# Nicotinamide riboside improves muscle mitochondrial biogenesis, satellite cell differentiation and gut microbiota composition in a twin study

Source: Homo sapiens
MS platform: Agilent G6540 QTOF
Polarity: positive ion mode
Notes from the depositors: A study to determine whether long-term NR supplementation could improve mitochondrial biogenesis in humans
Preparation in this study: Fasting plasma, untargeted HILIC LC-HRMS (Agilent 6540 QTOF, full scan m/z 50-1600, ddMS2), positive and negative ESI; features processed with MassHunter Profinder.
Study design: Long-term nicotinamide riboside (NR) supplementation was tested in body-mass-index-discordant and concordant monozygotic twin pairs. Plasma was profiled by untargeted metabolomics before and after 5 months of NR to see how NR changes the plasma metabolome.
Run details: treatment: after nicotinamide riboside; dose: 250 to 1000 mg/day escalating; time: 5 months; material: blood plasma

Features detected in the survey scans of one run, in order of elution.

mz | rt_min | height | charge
306.282 | 11.61 | 4.1e2 | -
169.130 | 11.61 | 3.8e2 | -
392.339 | 11.62 | 4.4e2 | -
425.368 | 11.63 | 1.5e3 | -
711.210 | 11.63 | 5.8e2 | -
223.217 | 11.63 | 5.5e2 | -
89.060 | 11.63 | 5.2e2 | -
171.102 | 11.63 | 4.9e2 | -
356.078 | 11.63 | 4.2e2 | -
703.529 | 11.63 | 3.8e2 | -
209.162 | 11.64 | 6.2e2 | -
230.174 | 11.64 | 5.6e2 | -
616.485 | 11.64 | 5.6e2 | -
547.401 | 11.64 | 5.4e2 | -
452.358 | 11.64 | 4.3e2 | -
615.483 | 11.65 | 8.6e2 | -
145.076 | 11.65 | 7.8e2 | -
155.116 | 11.65 | 4.6e2 | -
211.169 | 11.65 | 4.4e2 | -
195.185 | 11.66 | 8.2e2 | -
226.123 | 11.66 | 6.3e2 | -
454.372 | 11.66 | 5.9e2 | -
144.136 | 11.66 | 4.4e2 | -
538.542 | 11.67 | 5.8e2 | -
244.264 | 11.67 | 4.9e2 | -
346.131 | 11.67 | 4.6e2 | -
300.201 | 11.69 | 9.9e2 | -
178.123 | 11.69 | 6.7e2 | -
294.250 | 11.69 | 4.9e2 | -
256.225 | 11.69 | 4.8e2 | -
659.509 | 11.69 | 4.2e2 | -
90.935 | 11.70 | 1.1e3 | -
150.074 | 11.70 | 4.4e2 | -
245.197 | 11.71 | 4.9e2 | -
406.204 | 11.71 | 4.3e2 | -
484.409 | 11.71 | 4.2e2 | -
363.312 | 11.72 | 8.2e2 | -
238.190 | 11.72 | 5.2e2 | -
235.131 | 11.72 | 4.8e2 | -
408.332 | 11.73 | 6.5e2 | -
172.097 | 11.73 | 4.9e2 | -
572.463 | 11.73 | 4.2e2 | -
226.180 | 11.74 | 2.0e3 | -
410.349 | 11.74 | 5.2e2 | -
111.055 | 11.75 | 5.8e2 | -
283.280 | 11.75 | 4.5e2 | -
185.165 | 11.75 | 4.4e2 | -
163.132 | 11.75 | 4.3e2 | -
318.024 | 11.76 | 5.4e2 | -
309.298 | 11.77 | 8.2e2 | -
440.380 | 11.77 | 6.7e2 | -
629.499 | 11.77 | 5.7e2 | -
89.060 | 11.77 | 4.1e2 | -
209.166 | 11.78 | 5.9e2 | -
327.203 | 11.78 | 4.9e2 | -
149.023 | 11.78 | 4.7e2 | -
419.313 | 11.78 | 4.3e2 | -
294.209 | 11.78 | 4.2e2 | -
239.149 | 11.79 | 1.3e3 | -
366.317 | 11.79 | 4.6e2 | -
198.185 | 11.79 | 4.2e2 | -
300.289 | 11.79 | 4.0e2 | -
364.307 | 11.80 | 8.3e2 | -
125.070 | 11.80 | 6.1e2 | -
367.375 | 11.80 | 5.4e2 | -
245.195 | 11.80 | 4.4e2 | -
172.097 | 11.80 | 3.9e2 | -
541.450 | 11.81 | 1.0e3 | -
229.201 | 11.81 | 8.2e2 | -
213.141 | 11.81 | 7.2e2 | -
283.175 | 11.81 | 6.6e2 | -
279.159 | 11.81 | 6.3e2 | -
498.424 | 11.81 | 6.0e2 | -
410.374 | 11.81 | 3.9e2 | -
178.122 | 11.83 | 4.9e2 | -
297.247 | 11.83 | 4.9e2 | -
213.145 | 11.84 | 9.3e2 | -
243.208 | 11.84 | 7.5e2 | -
111.091 | 11.84 | 6.2e2 | -
142.123 | 11.85 | 6.1e2 | -
408.330 | 11.86 | 6.5e2 | -
208.170 | 11.86 | 5.8e2 | -
184.141 | 11.86 | 4.8e2 | -
298.047 | 11.86 | 4.7e2 | -
124.039 | 11.86 | 4.6e2 | -
235.131 | 11.86 | 4.0e2 | -
379.319 | 11.86 | 3.8e2 | -
169.086 | 11.87 | 5.5e2 | -
344.233 | 11.87 | 4.1e2 | -
336.323 | 11.88 | 2.3e3 | -
200.165 | 11.88 | 6.6e2 | -
392.289 | 11.88 | 5.4e2 | -
59.060 | 11.88 | 5.2e2 | -
341.130 | 11.88 | 4.2e2 | -
300.201 | 11.89 | 6.3e2 | -
645.498 | 11.89 | 5.8e2 | -
382.339 | 11.89 | 4.0e2 | -
280.238 | 11.90 | 4.5e2 | -
294.252 | 11.90 | 4.4e2 | -
394.163 | 11.91 | 6.9e2 | -
347.315 | 11.91 | 6.9e2 | -
297.242 | 11.91 | 6.1e2 | -
498.408 | 11.91 | 4.7e2 | -
151.129 | 11.91 | 4.3e2 | -
277.198 | 11.92 | 8.2e2 | -
306.277 | 11.92 | 6.0e2 | -
123.055 | 11.92 | 5.8e2 | -
126.110 | 11.92 | 5.2e2 | -
147.092 | 11.92 | 3.9e2 | -
72.044 | 11.93 | 9.7e2 | -
256.175 | 11.93 | 7.8e2 | -
183.101 | 11.93 | 4.5e2 | -
240.195 | 11.93 | 4.5e2 | -
318.025 | 11.93 | 4.1e2 | -
484.402 | 11.93 | 3.8e2 | -
333.300 | 11.94 | 9.4e2 | -
171.101 | 11.94 | 5.3e2 | -
74.096 | 11.94 | 4.6e2 | -
454.386 | 11.94 | 4.5e2 | -
256.228 | 11.94 | 4.3e2 | -
786.202 | 11.94 | 4.0e2 | -
199.131 | 11.95 | 1.2e3 | -
290.283 | 11.95 | 5.2e2 | -
230.176 | 11.95 | 5.0e2 | -
716.551 | 11.95 | 3.9e2 | -
213.138 | 11.96 | 6.4e2 | -
89.060 | 11.96 | 5.6e2 | -
406.203 | 11.96 | 5.0e2 | -
227.173 | 11.97 | 2.1e3 | -
121.088 | 11.97 | 4.5e2 | -
214.181 | 11.99 | 8.4e2 | -
251.157 | 11.99 | 6.7e2 | -
188.128 | 11.99 | 5.5e2 | -
422.344 | 11.99 | 5.0e2 | -
356.315 | 11.99 | 4.7e2 | -
182.961 | 11.99 | 4.4e2 | -
366.318 | 11.99 | 4.3e2 | -
228.155 | 11.99 | 3.9e2 | -
181.169 | 12.00 | 6.6e2 | -
746.559 | 12.00 | 5.8e2 | -
288.251 | 12.00 | 5.7e2 | -
172.095 | 12.00 | 4.9e2 | -
364.141 | 12.00 | 4.4e2 | -
298.245 | 12.00 | 4.2e2 | -
419.315 | 12.00 | 3.9e2 | -
198.157 | 12.01 | 6.8e2 | -
239.150 | 12.02 | 1.0e3 | -
334.304 | 12.02 | 5.4e2 | -
454.375 | 12.02 | 5.0e2 | -
183.149 | 12.02 | 4.9e2 | -
514.399 | 12.02 | 4.2e2 | -
167.154 | 12.03 | 6.6e2 | -
196.126 | 12.03 | 4.6e2 | -
383.400 | 12.03 | 3.9e2 | -
272.258 | 12.04 | 7.5e2 | -
289.293 | 12.04 | 7.0e2 | -
462.320 | 12.04 | 6.9e2 | -
235.133 | 12.04 | 5.6e2 | -
679.509 | 12.04 | 4.9e2 | -
198.186 | 12.04 | 4.3e2 | -
528.408 | 12.04 | 4.0e2 | -
440.375 | 12.05 | 5.9e2 | -
172.169 | 12.05 | 5.8e2 | -
337.330 | 12.05 | 5.5e2 | -
125.070 | 12.05 | 5.3e2 | -
542.428 | 12.05 | 5.2e2 | -
172.133 | 12.05 | 4.8e2 | -
150.076 | 12.05 | 4.5e2 | -
311.186 | 12.05 | 3.9e2 | -
156.138 | 12.06 | 6.7e2 | -
201.100 | 12.06 | 5.8e2 | -
352.322 | 12.06 | 5.7e2 | -
216.195 | 12.06 | 5.7e2 | -
528.436 | 12.06 | 4.8e2 | -
572.452 | 12.07 | 4.9e2 | -
169.087 | 12.07 | 4.7e2 | -
240.196 | 12.07 | 4.7e2 | -
210.166 | 12.07 | 4.1e2 | -
153.100 | 12.08 | 4.1e2 | -
195.146 | 12.09 | 9.0e2 | -
234.098 | 12.09 | 9.0e2 | -
251.184 | 12.09 | 6.5e2 | -
392.291 | 12.09 | 5.8e2 | -
288.255 | 12.09 | 5.0e2 | -
340.351 | 12.10 | 1.8e3 | -
147.983 | 12.10 | 8.8e2 | -
289.294 | 12.10 | 5.2e2 | -
378.324 | 12.12 | 1.0e3 | -
337.326 | 12.12 | 9.1e2 | -
155.118 | 12.13 | 7.7e2 | -
251.154 | 12.13 | 7.3e2 | -
924.013 | 12.13 | 6.6e2 | -
312.155 | 12.13 | 6.4e2 | -
394.316 | 12.13 | 6.1e2 | -
226.122 | 12.13 | 5.7e2 | -
295.228 | 12.13 | 4.4e2 | -
256.225 | 12.13 | 4.4e2 | -
311.189 | 12.13 | 4.1e2 | -
156.135 | 12.13 | 3.9e2 | -
422.350 | 12.14 | 6.3e2 | -
365.341 | 12.14 | 4.6e2 | -
207.160 | 12.14 | 4.3e2 | -
325.198 | 12.15 | 5.6e2 | -
115.086 | 12.15 | 4.9e2 | -
128.107 | 12.15 | 4.7e2 | -
466.371 | 12.15 | 4.3e2 | -
157.171 | 12.16 | 8.1e2 | -
306.280 | 12.16 | 5.2e2 | -
127.086 | 12.16 | 5.1e2 | -
178.122 | 12.16 | 4.3e2 | -
111.054 | 12.16 | 4.0e2 | -
277.200 | 12.17 | 8.3e2 | -
340.285 | 12.17 | 5.3e2 | -
240.202 | 12.17 | 5.2e2 | -
283.177 | 12.18 | 5.7e2 | -
398.374 | 12.18 | 4.7e2 | -
601.471 | 12.19 | 7.5e2 | -
107.070 | 12.19 | 6.2e2 | -
280.236 | 12.19 | 5.8e2 | -
156.111 | 12.19 | 5.4e2 | -
136.075 | 12.19 | 3.8e2 | -
199.179 | 12.20 | 5.2e2 | -
410.347 | 12.20 | 5.2e2 | -
396.352 | 12.20 | 5.0e2 | -
224.128 | 12.21 | 8.7e2 | -
265.262 | 12.21 | 5.0e2 | -
201.103 | 12.21 | 4.2e2 | -
133.085 | 12.22 | 6.8e2 | -
703.539 | 12.22 | 4.1e2 | -
211.142 | 12.23 | 5.0e2 | -
170.127 | 12.23 | 4.6e2 | -
125.070 | 12.23 | 3.9e2 | -
440.382 | 12.24 | 6.2e2 | -
319.285 | 12.24 | 6.2e2 | -
484.405 | 12.24 | 5.6e2 | -
184.144 | 12.24 | 5.0e2 | -
213.143 | 12.25 | 7.5e2 | -
172.132 | 12.25 | 5.3e2 | -
290.285 | 12.25 | 5.0e2 | -
297.243 | 12.25 | 3.9e2 | -
453.345 | 12.26 | 4.9e2 | -
496.342 | 12.26 | 4.6e2 | -
235.132 | 12.27 | 6.5e2 | -
341.356 | 12.27 | 4.3e2 | -
708.509 | 12.27 | 4.0e2 | -
176.143 | 12.28 | 8.4e2 | -
234.097 | 12.28 | 7.6e2 | -
211.170 | 12.28 | 4.7e2 | -
322.283 | 12.29 | 1.1e3 | -
379.324 | 12.29 | 4.6e2 | -
288.254 | 12.29 | 4.1e2 | -
226.179 | 12.30 | 1.8e3 | -
89.060 | 12.30 | 7.5e2 | -
171.149 | 12.30 | 6.4e2 | -
359.096 | 12.30 | 5.2e2 | -
111.055 | 12.30 | 4.7e2 | -
197.129 | 12.30 | 4.4e2 | -
202.182 | 12.30 | 4.0e2 | -
454.376 | 12.31 | 6.4e2 | -
208.170 | 12.31 | 5.5e2 | -
125.070 | 12.32 | 4.9e2 | -
239.080 | 12.33 | 8.6e2 | -
172.134 | 12.33 | 5.7e2 | -
309.224 | 12.33 | 4.3e2 | -
392.289 | 12.33 | 4.2e2 | -
252.205 | 12.33 | 4.2e2 | -
406.203 | 12.34 | 5.5e2 | -
572.459 | 12.34 | 4.4e2 | -
133.076 | 12.35 | 7.5e2 | -
280.240 | 12.35 | 5.5e2 | -
394.166 | 12.35 | 4.6e2 | -
398.376 | 12.35 | 4.3e2 | -
115.085 | 12.35 | 4.2e2 | -
337.140 | 12.36 | 4.8e2 | -
323.286 | 12.36 | 4.5e2 | -
283.172 | 12.36 | 4.3e2 | -
169.133 | 12.38 | 5.3e2 | -
207.158 | 12.38 | 4.4e2 | -
185.165 | 12.38 | 4.2e2 | -
167.154 | 12.38 | 4.0e2 | -
240.197 | 12.39 | 4.5e2 | -
340.261 | 12.40 | 6.1e2 | -
352.318 | 12.40 | 4.7e2 | -
174.129 | 12.42 | 6.4e2 | -
170.127 | 12.43 | 4.1e2 | -
356.078 | 12.44 | 4.7e2 | -
422.352 | 12.44 | 4.5e2 | -
298.310 | 12.45 | 7.2e2 | -
631.395 | 12.45 | 5.6e2 | -
542.428 | 12.45 | 4.0e2 | -
484.405 | 12.46 | 5.0e2 | -
198.158 | 12.46 | 4.3e2 | -
